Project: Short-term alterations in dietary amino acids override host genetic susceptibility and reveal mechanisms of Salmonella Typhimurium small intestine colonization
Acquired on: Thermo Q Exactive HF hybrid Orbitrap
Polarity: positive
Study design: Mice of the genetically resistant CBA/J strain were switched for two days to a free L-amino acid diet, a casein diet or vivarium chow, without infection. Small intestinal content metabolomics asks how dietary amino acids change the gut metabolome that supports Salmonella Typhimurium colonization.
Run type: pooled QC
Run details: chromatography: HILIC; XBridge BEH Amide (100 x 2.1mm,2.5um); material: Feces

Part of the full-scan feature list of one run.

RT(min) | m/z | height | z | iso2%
6.62 | 609.3217 | 6.0e5 | 1 | -
6.62 | 446.2607 | 6.0e5 | - | -
6.62 | 230.1387 | 4.2e5 | - | -
6.63 | 74.0964 | 3.2e6 | - | -
6.63 | 310.1760 | 2.9e6 | - | -
6.63 | 373.2808 | 1.5e6 | 1 | -
6.63 | 302.1709 | 1.3e6 | 1 | -
6.63 | 344.1815 | 1.1e6 | - | -
6.63 | 587.3397 | 7.6e5 | 1 | -
6.63 | 198.0973 | 6.0e5 | - | -
6.63 | 357.2130 | 5.2e5 | - | -
6.63 | 321.1155 | 4.6e5 | - | -
6.63 | 73.5370 | 4.2e5 | - | -
6.63 | 346.1971 | 6.8e5 | - | -
6.63 | 383.1158 | 1.7e6 | 1 | -
6.63 | 247.1289 | 7.5e5 | - | -
6.63 | 366.1659 | 4.4e5 | - | -
6.64 | 173.0922 | 2.0e6 | 1 | -
6.64 | 258.1336 | 5.1e5 | - | -
6.64 | 615.3346 | 4.8e5 | 1 | -
6.64 | 316.1866 | 4.6e5 | 1 | -
6.65 | 175.1078 | 2.5e6 | - | -
6.65 | 328.1865 | 8.1e5 | - | -
6.65 | 343.1975 | 4.9e5 | 1 | -
6.65 | 498.3397 | 4.4e5 | 1 | -
6.66 | 349.1504 | 4.2e5 | - | -
6.66 | 118.0862 | 1.2e6 | - | -
6.66 | 257.1495 | 5.2e5 | - | -
6.66 | 616.3664 | 1.3e6 | 1 | -
6.66 | 207.0799 | 9.9e5 | - | -
6.66 | 333.1553 | 8.5e5 | 1 | -
6.66 | 724.3511 | 4.9e5 | 1 | -
6.66 | 477.2123 | 4.7e5 | 1 | -
6.66 | 211.0714 | 4.6e5 | - | -
6.67 | 197.0898 | 1.2e6 | 1 | -
6.67 | 638.3483 | 5.1e5 | 1 | -
6.67 | 637.3165 | 4.6e5 | 1 | -
6.67 | 260.1605 | 7.3e5 | - | -
6.68 | 184.0718 | 2.0e6 | 1 | -
6.68 | 334.1395 | 1.4e6 | 1 | -
6.68 | 175.1079 | 2.8e6 | 1 | -
6.68 | 353.1794 | 2.2e6 | 1 | -
6.68 | 282.1423 | 5.4e5 | - | -
6.69 | 331.1975 | 1.3e6 | - | -
6.69 | 141.0659 | 7.9e5 | 1 | -
6.70 | 130.0499 | 1.1e6 | 1 | -
6.70 | 211.1054 | 5.9e5 | - | -
6.70 | 277.0894 | 1.2e6 | 1 | -
6.70 | 188.1030 | 5.0e5 | - | -
6.71 | 230.0959 | 1.9e6 | 1 | 5
6.71 | 188.1112 | 1.5e6 | 1 | -
6.71 | 362.1919 | 6.5e5 | 1 | -
6.72 | 551.2824 | 2.4e6 | 1 | -
6.72 | 143.0816 | 1.1e6 | - | -
6.72 | 478.2636 | 8.5e5 | 1 | 8
6.72 | 875.4959 | 4.1e5 | 1 | 15
6.72 | 731.3542 | 1.7e6 | 1 | -
6.72 | 258.1561 | 4.4e5 | - | -
6.73 | 456.2815 | 5.4e5 | 1 | -
6.73 | 154.0975 | 5.1e5 | - | -
6.73 | 368.0730 | 4.4e5 | - | -
6.73 | 118.0862 | 1.0e6 | - | -
6.76 | 136.0618 | 4.9e5 | - | -
6.76 | 338.0868 | 4.1e5 | 1 | -
6.77 | 284.1604 | 1.6e6 | 1 | -
6.77 | 290.1709 | 1.4e6 | 1 | -
6.77 | 262.1478 | 7.4e5 | 1 | -
6.77 | 127.0502 | 5.8e5 | - | -
6.77 | 148.0427 | 1.6e6 | 1 | 4
6.77 | 294.1452 | 9.4e5 | - | -
6.77 | 292.2018 | 6.5e5 | 1 | -
6.78 | 215.1503 | 9.8e5 | 1 | -
6.79 | 74.0964 | 3.7e6 | - | -
6.79 | 118.0861 | 1.0e6 | - | -
6.79 | 266.1597 | 1.2e6 | 1 | -
6.79 | 134.0812 | 9.8e5 | - | -
6.79 | 489.2664 | 5.6e5 | - | -
6.79 | 559.3084 | 5.6e5 | 1 | -
6.80 | 203.9797 | 1.4e6 | - | -
6.80 | 377.1916 | 4.1e5 | 1 | -
6.81 | 332.1813 | 6.4e5 | 1 | -
6.82 | 258.1448 | 6.6e5 | - | -
6.82 | 294.1454 | 5.5e5 | - | -
6.82 | 219.0104 | 1.7e6 | 1 | -
6.82 | 620.9632 | 4.7e5 | 1 | -
6.83 | 118.0862 | 9.7e5 | - | -
6.83 | 315.1660 | 5.4e5 | 1 | -
6.84 | 120.0113 | 1.0e6 | - | -
6.84 | 323.0034 | 7.1e5 | - | -
6.84 | 212.1030 | 2.3e6 | - | -
6.84 | 305.1342 | 1.1e6 | 1 | -
6.84 | 122.0270 | 4.2e5 | - | -
6.85 | 616.8188 | 1.5e6 | 2 | -
6.85 | 320.1239 | 4.3e5 | 1 | -
6.86 | 247.1400 | 1.3e6 | 1 | -
6.87 | 294.1005 | 9.4e5 | - | -
6.87 | 530.2820 | 6.9e5 | 1 | -
6.87 | 318.1658 | 8.9e5 | 1 | -
6.88 | 449.2063 | 4.8e5 | - | -
6.88 | 260.1605 | 2.0e6 | 1 | -
6.88 | 190.0975 | 1.7e6 | 1 | -
6.88 | 277.1182 | 6.3e5 | 1 | -
6.88 | 248.1322 | 4.4e5 | - | -
6.88 | 192.0325 | 4.1e5 | - | -
6.89 | 240.0358 | 1.0e6 | 1 | 11
6.89 | 342.1295 | 1.6e6 | 1 | -
6.90 | 146.0812 | 5.2e5 | - | -
6.90 | 407.2288 | 4.1e5 | - | -
6.90 | 276.1552 | 1.2e6 | - | -
6.91 | 458.3083 | 1.0e6 | 1 | -
6.91 | 258.1085 | 1.8e6 | 1 | -
6.91 | 229.1184 | 1.8e6 | 1 | -
6.91 | 317.1819 | 7.5e5 | - | -
6.91 | 316.1366 | 5.7e5 | 1 | -
6.91 | 280.0903 | 5.0e5 | - | -
6.91 | 373.2808 | 4.2e5 | 1 | -
6.92 | 239.1026 | 9.4e5 | 1 | -
6.92 | 322.2124 | 6.2e5 | - | -
6.93 | 277.0894 | 2.9e6 | 1 | -
6.93 | 348.1763 | 5.6e5 | 1 | -
6.93 | 272.1339 | 4.4e5 | 1 | -
6.93 | 510.3034 | 1.1e6 | 1 | -
6.93 | 228.1344 | 6.5e5 | 1 | -
6.93 | 256.0815 | 6.2e5 | 1 | -
6.93 | 278.1169 | 5.9e5 | 1 | -
6.94 | 268.1267 | 7.7e5 | 1 | -
6.94 | 279.1008 | 4.7e5 | - | -
6.94 | 230.1136 | 5.3e5 | 1 | -
6.94 | 354.2134 | 4.2e5 | - | -
6.94 | 391.2184 | 4.5e5 | 1 | -
6.95 | 401.2869 | 6.5e5 | 1 | -
6.95 | 485.2506 | 5.9e5 | - | -
6.95 | 301.1505 | 4.5e5 | - | -
6.96 | 126.1026 | 1.7e6 | - | -
6.96 | 219.1340 | 1.4e6 | 1 | -
6.96 | 377.2140 | 5.5e5 | 1 | -
6.96 | 902.2316 | 5.0e5 | - | -
6.97 | 902.7330 | 1.2e6 | 1 | -
6.97 | 903.2342 | 4.8e5 | - | -
6.98 | 902.4822 | 8.9e5 | 2 | -
6.98 | 460.2400 | 4.1e5 | 1 | -
6.98 | 133.0738 | 2.1e6 | - | -
6.98 | 154.0587 | 1.2e6 | - | -
6.99 | 217.1296 | 2.2e6 | - | -
6.99 | 389.2028 | 5.0e5 | - | -
6.99 | 133.0738 | 2.1e6 | - | -
6.99 | 90.0553 | 1.8e6 | - | -
6.99 | 290.1709 | 1.3e6 | 1 | -
6.99 | 285.1280 | 4.1e5 | - | -
7.00 | 293.2051 | 1.6e6 | 1 | -
7.00 | 206.1652 | 1.2e6 | - | -
7.00 | 423.2712 | 1.2e6 | 1 | -
7.00 | 127.1060 | 5.1e5 | - | -
7.01 | 136.0482 | 8.0e5 | - | -
7.01 | 320.1815 | 4.8e5 | - | -
7.01 | 133.0738 | 2.6e6 | - | -
7.01 | 114.0662 | 1.0e6 | - | -
7.01 | 253.1658 | 5.0e5 | - | -
7.01 | 525.2851 | 4.7e5 | 1 | -
7.01 | 90.0553 | 2.8e6 | - | -
7.01 | 367.2048 | 1.5e6 | - | -
7.01 | 154.0587 | 1.3e6 | - | -
7.01 | 131.6930 | 5.4e5 | - | -
7.01 | 264.1435 | 4.9e5 | - | -
7.02 | 109.0760 | 1.2e6 | 1 | -
7.03 | 205.1184 | 1.5e6 | 1 | -
7.03 | 132.4621 | 5.1e5 | - | -
7.04 | 375.1873 | 1.1e6 | 1 | -
7.04 | 109.0760 | 1.0e6 | - | -
7.04 | 771.3881 | 6.3e5 | 1 | -
7.04 | 132.0816 | 4.6e5 | - | -
7.05 | 281.1131 | 2.5e6 | 1 | -
7.05 | 510.2795 | 4.7e5 | - | -
7.06 | 198.0891 | 1.2e6 | - | -
7.06 | 509.2760 | 1.5e6 | - | -
7.06 | 685.4603 | 4.4e5 | 1 | -
7.07 | 145.0972 | 6.8e5 | - | -
7.07 | 356.1199 | 4.2e5 | - | -
7.08 | 535.8090 | 1.0e6 | - | -
7.08 | 387.2713 | 5.1e5 | - | -
7.08 | 411.2084 | 4.8e5 | - | -
7.08 | 225.0982 | 4.2e5 | - | -
7.09 | 232.1293 | 2.7e6 | 1 | -
7.09 | 246.1449 | 7.7e5 | 1 | -
7.09 | 147.0223 | 4.3e5 | - | -
7.09 | 254.1106 | 7.4e5 | 1 | -
7.09 | 264.1013 | 5.9e5 | 1 | -
7.10 | 632.3764 | 1.8e6 | 1 | 8
7.10 | 189.1234 | 9.1e5 | - | -
7.10 | 471.2562 | 6.4e5 | - | -
7.10 | 468.2535 | 4.5e5 | 1 | -
7.10 | 203.1027 | 1.7e6 | 1 | -
7.10 | 185.0922 | 4.5e5 | - | -
7.11 | 294.1004 | 1.2e6 | 1 | -
7.11 | 118.0862 | 9.0e5 | - | -
7.11 | 467.2500 | 1.9e6 | - | -
7.11 | 704.3823 | 1.4e6 | 1 | 9
7.11 | 442.2659 | 1.1e6 | 1 | -
7.11 | 387.2236 | 9.9e5 | 1 | -
7.11 | 464.2480 | 9.7e5 | 1 | -
